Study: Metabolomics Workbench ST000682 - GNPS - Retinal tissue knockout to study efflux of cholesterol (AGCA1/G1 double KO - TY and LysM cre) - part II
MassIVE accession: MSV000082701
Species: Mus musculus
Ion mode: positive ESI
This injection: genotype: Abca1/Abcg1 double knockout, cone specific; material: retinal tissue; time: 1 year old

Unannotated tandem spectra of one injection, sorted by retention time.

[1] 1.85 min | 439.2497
[119.086(5),133.064(9),135.079(15),159.024(7),165.031(31),183.041(35),207.101(8),220.124(8),229.002(80),235.150(13),263.124(8),314.151(5),341.266(34),349.211(25),379.106(14),385.292(62),435.172(100),439.244(51)]

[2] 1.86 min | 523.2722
[59.063(6),124.999(8),184.073(100),258.109(2),327.287(11),433.277(3),492.345(23),510.357(69),523.271(16)]

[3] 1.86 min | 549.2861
[59.063(46),104.107(5),119.086(7),120.088(2),184.073(48),229.003(2),327.288(8),433.275(4),435.168(4),489.236(3),490.244(16),492.346(31),510.356(100),523.274(28),523.317(4),523.354(8),532.281(15)]

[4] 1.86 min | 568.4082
[184.073(13),492.344(7),510.356(100),549.299(23),568.410(12)]

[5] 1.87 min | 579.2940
[184.073(19),301.142(11),492.347(8),510.357(100),549.299(9),568.409(8),579.297(8)]

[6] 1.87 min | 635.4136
[184.073(6),301.140(24),492.346(7),510.356(100),549.309(9),568.412(8),579.292(15),635.417(78)]

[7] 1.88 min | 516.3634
[184.073(13),185.077(7),186.078(5),457.295(5),494.354(9),512.363(100),516.365(16)]

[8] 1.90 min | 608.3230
[104.107(2),463.215(4),473.266(11),489.235(2),492.278(5),532.338(16),548.301(7),575.412(20),591.388(100),608.326(93)]

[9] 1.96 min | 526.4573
[89.061(8),133.086(24),177.112(13),221.138(4),239.148(4),283.175(4),327.202(100),453.124(2),509.184(6),509.406(21),524.759(2)]

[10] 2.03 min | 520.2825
[125.000(2),171.117(4),184.074(37),227.047(3),257.060(3),283.110(4),313.121(24),327.290(4),369.183(4),447.194(39),492.347(18),503.256(100),510.356(86),520.283(18)]

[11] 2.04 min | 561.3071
[59.063(8),227.047(2),257.057(2),283.110(4),313.120(20),369.186(4),447.194(39),503.255(100),510.354(12),520.284(13),561.310(48)]

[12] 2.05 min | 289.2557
[55.058(3),81.074(2),95.088(4),109.107(4),119.090(2),121.103(16),123.120(4),133.101(12),135.116(24),135.128(4),137.129(2),147.118(2),149.130(10),149.138(2),191.179(100),258.009(2),289.253(25)]

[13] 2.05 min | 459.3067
[59.063(4),123.115(2),133.102(4),135.117(16),147.121(3),149.134(8),161.133(2),190.830(2),191.180(91),289.140(3),289.211(2),289.253(26),289.276(2),301.134(2),301.157(3),442.401(2),459.309(100)]

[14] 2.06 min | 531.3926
[119.086(100),133.065(27),135.081(2),184.074(2),235.148(8),237.163(3),243.102(5),261.112(3),263.128(14),279.122(3),307.118(13),397.202(25),411.180(20),455.135(5),511.200(6),511.360(20),529.585(3),531.388(19)]

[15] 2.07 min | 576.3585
[88.113(49),119.086(10),133.065(3),263.129(4),397.202(5),411.180(3),509.182(3),531.274(40),531.386(2),569.231(100)]

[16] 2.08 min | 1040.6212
[510.354(48),589.327(100),1040.621(10)]

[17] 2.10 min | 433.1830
[57.072(9),147.020(6),147.117(29),159.080(8),213.163(5),215.143(20),223.052(36),241.062(5),243.174(5),244.997(30),271.206(26),279.115(38),321.029(50),335.178(52),377.092(100),416.215(5),420.312(8),425.267(65)]

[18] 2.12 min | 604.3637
[74.098(18),443.337(9),456.144(2),487.360(8),512.202(3),531.274(4),553.257(100),596.299(4),601.330(32),604.365(66)]

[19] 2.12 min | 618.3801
[88.113(21),443.338(1),487.366(1),531.275(2),553.257(10),601.327(4),604.364(11),616.414(1),618.379(100)]

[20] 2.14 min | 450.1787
[133.085(4),147.118(4),177.110(4),239.150(54),244.996(3),321.029(3),377.092(5),421.352(30),430.427(4),433.154(100),438.379(54)]

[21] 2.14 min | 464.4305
[88.113(5),147.116(2),171.138(7),223.052(2),239.150(18),244.996(6),321.030(4),377.090(6),421.353(17),433.154(100),438.375(31),464.429(5)]

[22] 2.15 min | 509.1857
[147.021(8),165.031(5),175.017(3),223.051(5),241.062(4),244.996(2),321.028(45),377.091(90),421.358(5),433.153(100),438.378(11),453.125(5),464.314(6),464.424(2),489.213(57),509.185(47)]

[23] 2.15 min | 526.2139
[133.085(3),184.073(13),198.090(9),223.050(6),279.111(4),321.029(10),327.203(4),335.174(5),377.094(20),397.060(3),433.155(24),438.379(4),453.122(13),489.218(15),509.183(100),509.399(3),524.371(53),526.212(4)]

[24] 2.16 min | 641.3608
[111.091(6),263.128(16),307.116(3),397.201(8),411.176(3),531.276(59),548.296(2),632.393(100),641.368(5)]

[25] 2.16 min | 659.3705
[129.102(32),263.130(10),397.206(8),411.183(3),531.275(59),548.290(2),632.229(2),632.391(100),641.350(8),641.387(2),641.495(3),659.369(10)]

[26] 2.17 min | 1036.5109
[177.112(2),397.203(3),503.307(19),531.274(46),548.300(26),632.390(8),716.552(100),1036.509(20)]

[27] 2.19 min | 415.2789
[119.085(4),295.194(3),313.204(13),331.215(8),355.215(3),377.326(5),386.399(2),394.354(4),399.309(100),415.281(16)]

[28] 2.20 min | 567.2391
[59.063(6),120.087(2),264.136(2),313.208(24),327.216(2),331.217(18),369.301(4),399.311(30),400.215(2),414.183(3),415.285(9),428.373(100),534.287(33),551.238(15),551.285(2),551.319(7),551.432(18),567.244(11)]

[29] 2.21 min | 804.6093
[133.086(3),177.112(3),459.279(22),573.411(4),628.501(8),633.455(10),655.501(2),672.526(100),804.599(8)]

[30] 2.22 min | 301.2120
[149.023(68),301.211(100)]
